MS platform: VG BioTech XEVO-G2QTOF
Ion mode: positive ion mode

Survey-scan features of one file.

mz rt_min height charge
97.965 0.27 7.2e1 -
141.961 0.58 5.3e1 -
122.924 0.82 1.6e3 -
130.049 0.88 6.8e2 -
142.122 0.96 3.1e3 -
95.012 0.96 6.2e1 -
85.028 0.97 3.7e1 -
111.080 1.00 2.5e2 -
91.053 1.06 4.0e1 -
143.124 1.08 1.8e2 -
95.015 1.11 3.9e1 -
143.120 1.13 8.2e1 -
163.028 1.34 9.0e1 -
310.088 1.34 6.5e1 -
309.104 1.35 6.4e1 -
180.052 1.36 8.6e1 -
144.009 1.37 1.3e2 -
310.094 1.37 7.8e1 -
84.039 1.37 4.4e1 -
233.063 1.38 2.1e2 -
164.024 1.38 3.5e1 -
76.021 1.39 2.0e2 -
179.048 1.40 9.2e2 -
142.030 1.40 1.7e2 -
116.016 1.40 1.2e2 -
308.092 1.40 9.8e2 -
162.021 1.40 5.6e2 -
233.057 1.40 2.5e2 -
130.049 1.40 2.0e2 -
84.045 1.40 1.6e2 -
170.025 1.40 5.6e1 -
144.012 1.41 1.3e2 -
233.051 1.41 1.2e2 -
116.020 1.42 6.4e1 -
111.083 1.62 4.4e1 -
93.069 1.63 1.5e2 -
111.081 1.63 1.8e2 -
111.079 1.67 2.0e2 -
112.085 1.67 5.3e1 -
93.069 1.68 1.3e2 -
142.122 1.73 2.9e3 1
93.072 1.73 1.6e2 -
91.052 1.74 5.2e1 -
111.080 1.76 4.3e2 -
93.067 1.76 1.5e2 -
143.126 1.77 3.3e2 -
132.103 1.85 7.8e1 -
86.096 1.87 2.9e2 -
200.127 2.00 4.8e2 -
109.064 2.00 2.0e2 -
140.105 2.00 3.7e2 -
98.060 2.01 1.2e2 -
122.095 2.01 5.8e1 -
184.129 2.08 1.5e2 -
124.111 2.11 1.4e2 -
184.132 2.11 2.8e2 -
185.140 2.12 4.6e1 -
251.139 2.23 5.7e1 -
120.080 2.28 1.1e3 -
103.055 2.28 2.1e2 -
166.084 2.29 1.8e2 -
131.043 2.29 5.6e1 -
166.089 2.30 1.6e2 -
163.041 2.48 1.8e2 -
499.129 2.48 4.2e1 -
164.042 2.63 7.3e1 -
163.039 2.70 4.1e3 1
145.028 2.70 1.8e3 1
135.043 2.70 1.7e3 -
117.033 2.70 1.2e3 -
89.038 2.70 7.8e2 -
136.051 2.70 1.1e2 -
79.054 2.70 8.4e1 -
77.037 2.70 7.8e1 -
164.046 2.71 2.3e2 -
107.050 2.71 1.8e2 -
163.043 2.76 2.7e2 -
118.038 2.78 3.7e1 -
304.056 2.92 1.5e2 -
611.153 2.92 5.7e1 -
303.050 2.93 1.2e3 -
628.174 2.93 8.3e1 -
773.217 2.93 4.9e2 -
465.104 2.94 1.0e3 1
627.155 2.94 2.1e2 -
775.226 2.94 9.0e1 -
627.175 2.94 8.0e1 -
773.225 2.94 7.0e2 -
304.043 2.94 5.2e1 -
147.064 3.03 6.6e1 -
611.163 3.04 6.9e2 1
757.223 3.04 1.4e3 1
287.055 3.05 2.4e3 -
449.109 3.05 2.1e3 1
595.161 3.05 2.6e2 -
85.026 3.06 8.2e1 -
595.148 3.07 6.9e1 -
450.105 3.08 2.3e2 -
595.163 3.13 1.7e2 -
611.152 3.14 3.5e2 -
287.055 3.14 2.1e3 -
449.108 3.14 1.8e3 -
757.222 3.14 1.3e3 -
595.175 3.15 1.5e2 -
595.149 3.15 1.4e2 -
611.163 3.16 4.8e2 -
129.055 3.16 1.5e2 -
758.255 3.16 1.5e2 -
450.110 3.16 4.3e2 -
759.236 3.16 1.8e2 -
596.169 3.16 1.1e2 -
117.030 3.21 1.2e2 -
117.035 3.21 1.7e2 -
145.027 3.23 4.9e2 -
89.040 3.23 1.4e2 -
171.018 3.34 9.7e1 -
373.073 3.34 8.5e1 -
87.103 3.52 6.2e1 -
235.180 3.53 1.5e3 1
86.096 3.54 1.1e3 -
87.096 3.55 6.1e1 -
124.108 3.78 1.5e2 -
93.070 3.79 8.5e1 -
125.116 3.80 5.2e1 -
124.112 3.81 9.7e1 -
303.050 3.90 6.7e3 1
611.163 3.90 1.2e3 1
465.103 3.90 8.4e2 1
129.053 3.90 2.6e2 -
449.114 3.90 6.2e1 -
85.029 3.94 1.2e2 -
611.151 3.99 5.2e1 -
611.151 4.01 5.2e1 -
287.054 4.11 2.1e3 1
449.107 4.11 2.6e2 -
288.072 4.12 1.1e2 -
596.178 4.14 4.0e1 -
129.058 4.18 8.3e1 -
147.067 4.18 5.9e1 -
145.050 4.19 1.2e2 -
287.055 4.19 5.8e3 1
85.027 4.19 1.6e2 -
129.054 4.19 1.6e2 -
596.189 4.19 9.0e1 -
595.169 4.20 8.6e2 -
449.103 4.20 7.6e2 1
596.162 4.20 3.3e2 -
597.149 4.20 3.5e1 -
289.057 4.24 7.3e1 -
595.383 4.25 1.0e2 -
133.099 4.50 1.0e2 -
109.101 4.53 1.1e2 -
609.294 4.61 1.2e2 -
169.082 4.61 8.7e1 -
573.275 4.62 5.7e1 -
171.080 4.63 5.4e1 -
609.283 4.64 7.3e1 -
592.276 4.64 5.6e1 -
255.207 4.66 8.9e1 -
135.113 4.87 8.4e1 -
145.060 4.96 9.1e1 -
811.344 4.96 1.8e2 -
810.359 4.98 4.5e2 -
123.080 5.23 9.4e1 -
590.279 5.24 5.6e2 -
122.025 5.24 4.3e2 -
301.183 5.24 2.4e2 -
608.294 5.24 7.3e2 -
301.176 5.24 3.6e2 -
122.029 5.24 3.5e2 -
610.295 5.24 1.7e2 -
610.277 5.24 7.4e1 -
422.195 5.25 4.7e2 1
169.085 5.25 2.8e2 1
283.170 5.25 2.2e2 -
795.355 5.31 6.1e2 -
145.062 5.31 1.5e2 -
274.105 5.32 6.1e1 -
179.048 5.33 1.1e2 -
794.366 5.34 4.2e2 -
720.300 5.36 7.1e1 -
739.328 5.37 2.0e2 -
720.354 5.37 4.4e1 -
719.328 5.37 3.1e2 -
739.348 5.37 1.9e2 -
737.333 5.38 1.4e3 -
217.084 5.38 1.8e2 -
720.318 5.38 1.1e2 -
169.085 5.38 8.7e1 -
738.323 5.39 3.5e2 -
123.080 5.59 2.9e2 -
125.094 5.59 1.2e2 -
123.079 5.74 6.6e1 -
125.094 5.76 1.1e2 -
170.097 5.83 4.8e1 -
235.147 5.84 4.0e1 -
123.081 5.87 2.7e2 -
125.097 5.87 2.1e2 -
569.243 5.87 2.1e2 -
151.076 5.87 9.0e1 -
